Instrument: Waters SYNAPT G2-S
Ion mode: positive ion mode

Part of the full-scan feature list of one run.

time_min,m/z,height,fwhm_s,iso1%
1.65,262.8586,3.6e2,21,-
1.65,242.8914,3.1e2,36,-
1.65,168.9264,3.1e2,40,-
1.65,296.9042,2.9e2,23,-
1.65,101.9642,2.8e2,28,-
1.65,279.8624,2.3e2,23,-
1.65,165.9222,2.2e2,28,-
1.71,181.9329,1.5e3,53,-
1.71,149.9067,9.2e2,53,-
1.71,188.9374,4.6e2,40,-
1.71,218.8680,4.0e2,53,-
1.71,197.9084,3.6e2,23,-
1.71,133.9118,3.3e2,48,-
1.71,172.8621,2.4e2,25,-
1.79,269.9109,1.5e3,28,-
1.79,179.9175,1.1e3,52,-
1.79,119.0689,8.0e2,20,-
1.79,255.8784,5.7e2,48,-
1.79,173.9301,5.4e2,40,-
1.79,246.8948,5.2e2,33,-
1.79,275.8891,4.3e2,28,-
1.79,141.0718,3.6e2,93,-
1.85,136.0141,1.6e3,13,-
1.85,229.1533,1.4e3,21,-
1.85,227.8843,1.0e3,23,-
1.85,267.1336,3.7e2,57,-
1.85,182.0576,3.7e2,56,-
1.85,201.8863,3.0e2,21,-
1.93,215.1389,5.2e2,33,-
1.99,231.0851,8.7e2,29,-
1.99,168.0636,8.5e2,12,-
1.99,414.2687,6.6e2,97,-
1.99,102.9549,3.0e2,53,-
2.05,348.2378,1.1e3,20,-
2.05,110.0609,8.9e2,20,-
2.05,421.2173,8.7e2,24,-
2.05,227.0885,4.5e2,32,-
2.05,213.1238,4.2e2,53,-
2.13,215.0896,8.7e2,32,-
2.13,199.1809,5.9e2,77,-
2.13,216.1220,5.8e2,32,-
2.13,161.0960,4.5e2,20,-
2.13,280.0968,2.7e2,32,-
2.19,514.2854,1.4e3,17,-
2.19,225.1101,1.3e3,12,-
2.19,114.0916,9.1e2,20,-
2.19,201.1103,8.1e2,22,-
2.19,363.2137,7.1e2,20,-
2.19,123.1175,6.8e2,37,-
2.19,220.1127,4.7e2,282,-
2.19,143.0948,4.7e2,25,-
2.19,152.9883,4.3e2,45,-
2.19,270.9129,2.7e2,48,-
2.27,329.2095,1.2e3,17,-
2.27,136.0760,6.5e2,40,-
2.27,361.2009,5.9e2,25,-
2.27,187.1262,4.5e2,150,-
2.27,166.9587,4.4e2,250,-
2.32,102.0133,8.8e2,249,-
2.32,229.1039,7.0e2,32,-
2.32,182.0797,6.6e2,20,-
2.32,361.2742,5.5e2,42,-
2.40,213.1100,1.5e3,15,-
2.40,432.2971,1.2e3,24,-
2.40,285.1237,7.6e2,15,-
2.46,234.1495,1.4e3,28,-
2.46,467.1888,7.1e2,20,-
2.46,643.2804,5.1e2,24,-
2.46,570.2818,5.1e2,33,-
2.46,143.9595,3.1e2,57,-
2.52,302.1966,1.6e3,45,-
2.52,118.0656,1.1e3,20,-
2.52,140.9932,5.0e2,25,-
2.60,251.1256,1.1e3,17,-
2.66,407.2270,7.1e2,25,-
2.66,251.8999,4.4e2,69,-
2.66,193.9327,3.7e2,37,-
2.66,585.3180,3.2e2,24,-
2.66,124.0863,3.1e2,28,-
2.66,119.9573,2.9e2,21,-
2.74,342.2398,8.3e2,17,-
2.74,242.8877,3.8e2,32,-
2.74,127.9787,3.2e2,35,-
2.74,308.8642,2.3e2,17,-
2.80,347.2208,1.0e3,25,-
2.80,100.5098,4.8e2,52,-
2.88,197.9150,9.9e2,28,-
2.88,435.2191,9.1e2,20,-
2.88,570.2765,4.2e2,44,-
2.88,145.9295,2.8e2,56,-
2.88,355.0734,2.4e2,25,-
2.94,158.9614,1.6e3,126,-
2.94,303.1774,7.4e2,15,-
2.94,196.9124,7.4e2,133,-
2.94,287.9191,4.3e2,85,-
2.94,252.8973,3.2e2,28,-
2.94,203.0512,1.9e2,40,-
2.99,439.2896,5.5e2,12,-
2.99,173.9304,4.1e2,60,-
2.99,210.9415,3.7e2,60,-
